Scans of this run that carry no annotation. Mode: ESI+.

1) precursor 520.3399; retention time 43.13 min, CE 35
strong (>30%): 503.3034
medium (5-30%): 431.1302 433.3962 473.8708 475.1531 478.8969 479.6580 483.9409 492.3052 498.8329 502.3276 511.7719 513.8237 515.8697

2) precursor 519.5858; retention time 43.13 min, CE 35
strong (>30%): 364.9679 386.0091 456.1963 475.9933 478.0709 484.3577 485.4501
medium (5-30%): 426.9191 472.0837 473.1046 483.2337 493.3990 495.1703 499.2861

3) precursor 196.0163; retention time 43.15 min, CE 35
strong (>30%): 137.9794 154.9621
medium (5-30%): 89.0160 139.0671 151.9456 176.9538 178.0185 184.0645
weak (<5%): 151.0978

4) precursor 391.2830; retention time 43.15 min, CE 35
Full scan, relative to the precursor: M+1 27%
strong (>30%): 148.9150 149.9872
medium (5-30%): 166.9695 168.0196 259.9290 264.3279 279.0988 279.8907 311.1852 350.9859 371.9129 374.1302 374.8713 383.0513

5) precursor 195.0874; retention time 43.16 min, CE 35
strong (>30%): 137.9450
medium (5-30%): 88.9800 133.0854 151.1037 153.8235 177.0322
weak (<5%): 163.1881

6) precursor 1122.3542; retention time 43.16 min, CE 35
strong (>30%): 878.1732 890.2085 990.0129 991.0912
medium (5-30%): 566.1268 667.2059 679.1680 724.9512 766.2324 778.1638 779.0849 790.1110 970.1991 1008.1475

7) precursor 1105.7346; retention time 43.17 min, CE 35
strong (>30%): 936.7816 1036.9502 1077.9701
medium (5-30%): 886.1323 1054.5813 1059.6454 1069.0808 1090.2498

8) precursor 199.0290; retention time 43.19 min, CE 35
strong (>30%): 157.9731
medium (5-30%): 69.0207 80.9322 82.9728 92.9991 95.0409 97.0594 100.0441 106.9602 111.0669 113.9579 121.0011 128.1377 180.2045

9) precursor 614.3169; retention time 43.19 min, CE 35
strong (>30%): 554.6808 563.2364 567.9971 578.1132 584.3966 593.7361 596.3076
medium (5-30%): 413.4448 463.8943 551.2113 569.0865 570.9408 595.6686 597.1525

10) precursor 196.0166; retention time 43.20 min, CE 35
strong (>30%): 138.0253 154.9471
medium (5-30%): 139.1108 152.1221 163.0094 177.1780 178.1610
weak (<5%): 89.0180 110.0633 133.1203

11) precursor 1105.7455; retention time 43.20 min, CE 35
strong (>30%): 1005.0964
medium (5-30%): 1046.5605 1087.7019

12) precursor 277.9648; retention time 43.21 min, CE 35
strong (>30%): 235.1699 237.0505 260.1531
medium (5-30%): 175.1326 185.2166 203.0907 221.0046 231.2839 232.2150 250.0457 254.7357 259.1155 266.8145
weak (<5%): 261.1725

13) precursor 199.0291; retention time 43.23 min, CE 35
strong (>30%): 157.9643
medium (5-30%): 68.9500 80.9210 83.0155 92.9981 94.8953 97.0263 99.9718 107.0507 111.0956 114.0907 121.0174 181.1364
weak (<5%): 125.0057

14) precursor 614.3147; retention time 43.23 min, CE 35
strong (>30%): 567.7849 577.8521 596.0174
medium (5-30%): 223.1996 357.8735 475.5749 478.7176 540.1531 572.9667 576.0223 576.8259 586.8419 597.5219 604.6203

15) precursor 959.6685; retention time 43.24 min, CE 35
strong (>30%): 863.8235 905.1824 923.5660 942.8487
medium (5-30%): 618.6127 907.2996 921.4725 941.1414 941.9857 943.9598 950.8217

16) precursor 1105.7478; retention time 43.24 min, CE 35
strong (>30%): 946.8989 954.4624 1087.5239
medium (5-30%): 453.4042

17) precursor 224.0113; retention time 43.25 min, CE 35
strong (>30%): 182.8703
medium (5-30%): 152.0740 200.9333 205.1129 207.1944
weak (<5%): 152.9772 180.0753 208.1047

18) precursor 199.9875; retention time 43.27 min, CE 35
strong (>30%): 158.9385

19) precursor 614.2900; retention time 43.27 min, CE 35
strong (>30%): 448.5474 555.7903 595.9144 596.9692
medium (5-30%): 200.1444 286.3547 314.7984 516.2622 525.3449 568.4274 572.4175 586.9042 598.9122 604.9198

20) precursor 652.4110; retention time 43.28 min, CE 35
strong (>30%): 635.3260
medium (5-30%): 633.7075
weak (<5%): 353.0989 397.3306 591.3845 606.1964 637.6124

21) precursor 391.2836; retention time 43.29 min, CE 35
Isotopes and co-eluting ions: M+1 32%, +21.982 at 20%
strong (>30%): 149.0108 150.0023 168.0220 350.9813 374.0547
medium (5-30%): 166.7991 251.0594 279.0187 280.0284 292.2368 347.2166 357.1126 375.1204 383.0427

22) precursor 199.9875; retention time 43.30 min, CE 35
strong (>30%): 158.8977

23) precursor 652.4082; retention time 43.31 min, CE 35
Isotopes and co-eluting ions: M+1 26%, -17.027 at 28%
strong (>30%): 635.3207
medium (5-30%): 265.1003
weak (<5%): 309.1815 485.1774 591.3115

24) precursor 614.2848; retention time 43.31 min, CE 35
strong (>30%): 518.7232 571.0319 572.1223 572.7503 591.7036 595.9813 605.9275
medium (5-30%): 296.3370 395.0822 475.1046 529.5858 550.2894 552.1854 568.3230

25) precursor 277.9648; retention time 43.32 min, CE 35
strong (>30%): 235.1594 237.0505
medium (5-30%): 188.9350 232.1637 254.8918 259.2007 260.1351
weak (<5%): 134.8766 174.0712 192.1952 199.2261 219.0422 230.9857

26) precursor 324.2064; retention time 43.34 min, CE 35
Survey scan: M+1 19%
strong (>30%): 268.1567

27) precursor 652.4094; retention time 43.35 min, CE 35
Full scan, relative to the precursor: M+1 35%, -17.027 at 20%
strong (>30%): 635.4711
medium (5-30%): 221.1407 591.3201 634.8195
weak (<5%): 309.1918

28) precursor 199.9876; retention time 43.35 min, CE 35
strong (>30%): 158.8387

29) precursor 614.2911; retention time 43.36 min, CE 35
strong (>30%): 555.8729 558.3046 568.0403 572.9358 596.3265
medium (5-30%): 271.1105 482.4331 513.8447 534.0406 543.5833 569.2604 571.1812 576.8887 578.0455

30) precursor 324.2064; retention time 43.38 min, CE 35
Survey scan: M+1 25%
strong (>30%): 268.1583

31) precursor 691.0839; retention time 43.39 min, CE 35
strong (>30%): 673.2201 682.1326 691.0894
medium (5-30%): 556.1952 592.9323 607.9507 616.6009 645.7836 649.6779 653.8665 661.9814 665.1340 668.2109 687.4323

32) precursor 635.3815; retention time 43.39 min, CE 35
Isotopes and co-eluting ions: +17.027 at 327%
strong (>30%): 221.1391 309.2253 352.8632 485.3325 591.1934 598.8737 616.8132 624.0123
medium (5-30%): 318.9140 503.5096 582.9310 589.1616 617.6032 629.4529

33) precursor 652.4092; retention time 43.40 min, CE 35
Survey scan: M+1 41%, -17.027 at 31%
strong (>30%): 635.3132 636.2892
weak (<5%): 309.2585 353.2925 397.4396 529.2187 616.9606 631.4048

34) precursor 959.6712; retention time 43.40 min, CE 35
strong (>30%): 791.0702 891.2203 914.0896 918.5884 923.0664 930.3588
medium (5-30%): 787.8188 820.9125 901.1001 921.8085 931.0800 940.9774 945.0942

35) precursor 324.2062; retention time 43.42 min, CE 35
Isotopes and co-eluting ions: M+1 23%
strong (>30%): 268.1793
weak (<5%): 212.1505

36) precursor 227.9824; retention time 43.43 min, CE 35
strong (>30%): 186.8571

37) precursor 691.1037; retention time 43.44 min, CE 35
strong (>30%): 647.4114 660.8804 669.0768 673.3098
medium (5-30%): 517.9727 555.7247 583.9374 635.0629 636.8320 649.8417 663.9190 672.3929

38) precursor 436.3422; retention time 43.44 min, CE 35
strong (>30%): 391.0082
medium (5-30%): 390.2025 417.9504 418.9360 427.0898
weak (<5%): 391.7088 395.0310 424.7176

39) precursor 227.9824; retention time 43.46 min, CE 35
strong (>30%): 186.8687
weak (<5%): 210.1158

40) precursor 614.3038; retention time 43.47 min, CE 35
strong (>30%): 555.2888 568.0852 587.7344 596.1086 596.9185
medium (5-30%): 269.2182 479.8738 497.9131 518.0170 570.8266 572.9025 574.9778 581.4717 612.6732

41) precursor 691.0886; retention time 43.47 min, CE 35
strong (>30%): 344.2221 366.0492 557.4042 594.9281 615.2159 644.1344 644.8961 645.8227 647.6834 655.6983 672.9023 673.7846
medium (5-30%): 532.0860 663.8387

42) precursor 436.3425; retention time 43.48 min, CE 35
strong (>30%): 391.0570
medium (5-30%): 148.9424 390.3165 394.9581 417.9562 419.1280

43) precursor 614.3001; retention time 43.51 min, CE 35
strong (>30%): 430.4338 568.8398 578.0486 591.4005 592.3519 595.6224
medium (5-30%): 464.3457 570.9110 572.0640 576.0737 586.5653 596.8777 599.9164 609.8673

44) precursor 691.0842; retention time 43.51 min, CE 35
strong (>30%): 494.3112 586.0685 645.7405 648.1275 649.7093 654.8386 658.2861 671.0862 680.0149
medium (5-30%): 496.3883 526.5130 673.1104

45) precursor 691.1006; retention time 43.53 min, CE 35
strong (>30%): 369.4397 585.3872 606.6093 633.4140 635.8401 637.4861 644.9189 655.8104 667.6004 672.1019 672.8007
medium (5-30%): 560.8441 576.3220 681.4352

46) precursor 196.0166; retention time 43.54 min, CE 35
strong (>30%): 137.9516 154.8985
medium (5-30%): 88.9672 139.0286 151.9647 178.0918 184.0112
weak (<5%): 110.0715 134.1292 151.0444 161.1645 172.9937 179.0384

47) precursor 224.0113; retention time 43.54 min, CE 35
strong (>30%): 182.9611
medium (5-30%): 153.0655 207.2010 208.1385
weak (<5%): 152.0658 165.2003 196.1833 200.8327

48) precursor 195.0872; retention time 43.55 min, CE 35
strong (>30%): 137.9603
medium (5-30%): 88.9398 132.9543 151.0330 153.9865 176.9731

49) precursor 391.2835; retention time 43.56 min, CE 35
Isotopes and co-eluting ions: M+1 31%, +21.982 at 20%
strong (>30%): 148.9381 150.0566 167.0218 374.1836
medium (5-30%): 168.0760 279.1232 287.0784 329.3620 330.2676 346.8804 350.8669 356.0071 364.6714 374.9827

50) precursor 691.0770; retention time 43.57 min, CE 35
strong (>30%): 503.3705 557.4147 628.1321 629.2479 645.7080 672.9874
medium (5-30%): 491.0480 562.4561 578.7654 606.3694 644.9975 647.4982 687.0479

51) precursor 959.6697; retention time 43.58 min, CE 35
strong (>30%): 809.2480 923.7251 931.2905 940.8564
medium (5-30%): 706.0889 845.7220 852.5170 928.6758 941.4850

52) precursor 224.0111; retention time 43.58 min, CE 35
strong (>30%): 182.8982
medium (5-30%): 153.0087 164.9589 200.8216 207.1707 208.1678
weak (<5%): 152.1454 196.1116 206.1056

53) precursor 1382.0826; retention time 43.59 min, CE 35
strong (>30%): 1193.2357 1339.5024

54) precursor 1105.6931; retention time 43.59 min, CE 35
strong (>30%): 1088.2236
medium (5-30%): 1075.7249

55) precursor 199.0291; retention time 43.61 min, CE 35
strong (>30%): 157.9909
medium (5-30%): 69.0034 72.0440 80.9603 82.9181 93.0799 94.9024 96.9819 100.0673 107.0195 111.0801 113.9016 121.0470 181.1399

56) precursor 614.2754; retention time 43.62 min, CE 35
strong (>30%): 549.4482 596.4413
medium (5-30%): 448.3389 546.8052 552.4176 561.5784 568.4681 572.8778 573.5158 578.0927 595.2041
weak (<5%): 424.2260 440.4619

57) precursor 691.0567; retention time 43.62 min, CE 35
strong (>30%): 630.4432 645.3303 672.6364 673.8968
medium (5-30%): 325.1284 502.7451 546.9173 629.5228 646.0879 647.0246 669.0043
weak (<5%): 560.6116

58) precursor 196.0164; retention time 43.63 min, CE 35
strong (>30%): 138.0001 154.9146
medium (5-30%): 139.0387 151.8979
weak (<5%): 133.0947 151.1261 177.1055 178.1475

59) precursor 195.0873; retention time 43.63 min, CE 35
strong (>30%): 138.0599
medium (5-30%): 89.0424 133.0347 177.1251
weak (<5%): 110.0849 151.0482 154.1125

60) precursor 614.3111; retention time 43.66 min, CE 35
strong (>30%): 567.8371 571.0120 595.8979
medium (5-30%): 322.8200 345.3315 431.4828 438.8437 483.9288 520.1777 572.6572 589.1785 592.0814 596.8522 599.8243

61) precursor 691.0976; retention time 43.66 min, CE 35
strong (>30%): 652.2238 672.8945
medium (5-30%): 576.5593 616.5413 635.0679 645.3024 653.7700 655.1732 673.6852
weak (<5%): 532.1605 646.5451 649.8145

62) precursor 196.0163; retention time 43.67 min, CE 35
strong (>30%): 138.0465 154.9151
medium (5-30%): 139.0649 151.9444 177.0331 178.0989
weak (<5%): 84.0751 89.0226 110.0917 151.0263 163.2122

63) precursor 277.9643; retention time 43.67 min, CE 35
strong (>30%): 235.2242 236.2890 237.0572
medium (5-30%): 177.0936 217.2727 242.1129 249.0480 259.1073 260.0829 269.3385
weak (<5%): 224.0611 232.1748 249.9799 257.0808

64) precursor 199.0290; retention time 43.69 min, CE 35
strong (>30%): 157.8985
medium (5-30%): 69.0104 80.9919 82.9880 85.9463 93.0194 95.0516 96.9894 100.0799 107.0391 111.0015 114.0546 121.0220 181.1409

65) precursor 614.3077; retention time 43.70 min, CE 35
strong (>30%): 489.5444 511.8023 572.9277 578.7239 585.6059 595.3041
medium (5-30%): 246.9423 373.1709 410.7315 430.2428 457.8959 515.5715 568.5463 597.1367

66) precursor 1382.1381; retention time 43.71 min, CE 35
strong (>30%): 1354.2930

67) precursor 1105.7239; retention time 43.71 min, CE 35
strong (>30%): 1058.8435 1087.1638

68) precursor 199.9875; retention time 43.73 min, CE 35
strong (>30%): 158.8622

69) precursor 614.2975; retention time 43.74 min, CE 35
strong (>30%): 349.8932 351.1501 463.5581 542.9957 595.9914 601.4112
medium (5-30%): 397.2646 452.7026 539.6950 556.9961 569.0560 573.1380 573.7819 594.7024

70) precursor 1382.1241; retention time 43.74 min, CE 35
strong (>30%): 1322.9957 1362.8726

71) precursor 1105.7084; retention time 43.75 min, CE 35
strong (>30%): 936.0001 1008.6818 1087.5197
medium (5-30%): 1091.3889

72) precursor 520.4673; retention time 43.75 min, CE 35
strong (>30%): 498.8417 503.2783
medium (5-30%): 318.1492 371.3453 414.1921 424.1348 459.1717 473.8599 479.2820 483.8911 492.1030 501.7828 505.4683 512.2497

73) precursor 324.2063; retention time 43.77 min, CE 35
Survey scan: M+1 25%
strong (>30%): 268.2185
weak (<5%): 212.1686

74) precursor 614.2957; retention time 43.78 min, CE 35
strong (>30%): 595.7682 596.6238
medium (5-30%): 227.2642 351.1113 356.7799 408.2070 434.3063 473.9481 567.8042 570.1351 572.6894 588.5314 590.3967 612.5644

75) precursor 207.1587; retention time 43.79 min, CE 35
strong (>30%): 132.9991 150.9933
medium (5-30%): 88.9889 145.0439 165.9997 189.1423
weak (<5%): 161.0798 179.0964

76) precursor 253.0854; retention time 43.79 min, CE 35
strong (>30%): 150.9331 225.2200 235.0267
medium (5-30%): 88.9985 131.1593 175.1074 176.8289 195.0408 197.0905 207.1178 209.0315 212.0115 216.8965 224.2253

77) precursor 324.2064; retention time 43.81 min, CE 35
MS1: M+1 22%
strong (>30%): 268.1794
weak (<5%): 212.1557

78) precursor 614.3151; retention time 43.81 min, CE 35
strong (>30%): 484.4302 567.9304 573.1008 595.6559 596.8016
medium (5-30%): 313.0868 362.2916 473.4291 488.9222 531.8118 539.5721 577.9709 597.5989 607.0212

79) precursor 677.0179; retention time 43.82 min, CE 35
strong (>30%): 405.0692 613.0200 630.6680 658.1330 659.2424
medium (5-30%): 349.3192 462.5066 571.9603 573.2931 633.9197 635.8295 648.7980 649.9664 662.4874

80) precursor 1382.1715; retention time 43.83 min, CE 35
strong (>30%): 1382.2681

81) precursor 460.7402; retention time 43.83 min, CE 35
strong (>30%): 365.0129 413.3395 415.4058 419.1961 442.0832 443.2462 457.9778
medium (5-30%): 310.3539 315.2211 318.2371 345.1935 386.2950 432.3711 451.5130

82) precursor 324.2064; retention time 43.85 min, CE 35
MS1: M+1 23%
strong (>30%): 268.1648
weak (<5%): 212.1279

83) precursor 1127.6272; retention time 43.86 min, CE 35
strong (>30%): 876.1270 1012.0713 1102.4087

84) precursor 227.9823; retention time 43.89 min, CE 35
strong (>30%): 186.8891
weak (<5%): 210.1688

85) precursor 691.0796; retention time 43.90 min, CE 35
strong (>30%): 251.0092 592.0903 600.7225 652.7742 653.4565 655.8287 664.5853
medium (5-30%): 355.0280 359.1484 485.9912 644.8584

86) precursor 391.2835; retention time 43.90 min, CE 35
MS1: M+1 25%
strong (>30%): 149.0378 150.0421 167.9270 373.9914
medium (5-30%): 167.0131 265.1566 278.9194 280.1700 318.2586 338.8087 347.1776 364.6774 366.1599 374.9621

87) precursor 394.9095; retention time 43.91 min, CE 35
strong (>30%): 377.0661
medium (5-30%): 172.8924 196.9128 263.0734 265.2780 338.9772 348.7844 350.7487 359.0906 366.7007 378.1634
weak (<5%): 247.1689 272.1282 348.0399

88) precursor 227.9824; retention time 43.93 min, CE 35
strong (>30%): 186.9126
weak (<5%): 209.9339

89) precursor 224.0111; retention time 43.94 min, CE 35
strong (>30%): 182.9369
medium (5-30%): 153.0253 200.9819 206.0096 207.1350 208.0660
weak (<5%): 152.0580 177.1505

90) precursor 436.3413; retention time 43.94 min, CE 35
strong (>30%): 391.2237
medium (5-30%): 379.9539 390.4585 395.0760 417.8817 419.0845
weak (<5%): 260.0855 332.2324 420.9443

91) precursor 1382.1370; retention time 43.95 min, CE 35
strong (>30%): 1133.3900 1301.0884 1337.7375 1364.2191

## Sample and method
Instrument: LTQ-FT (Thermo Fisher Scientific)
Run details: a blank or control run
Dataset: LC-MS analysis of parsley
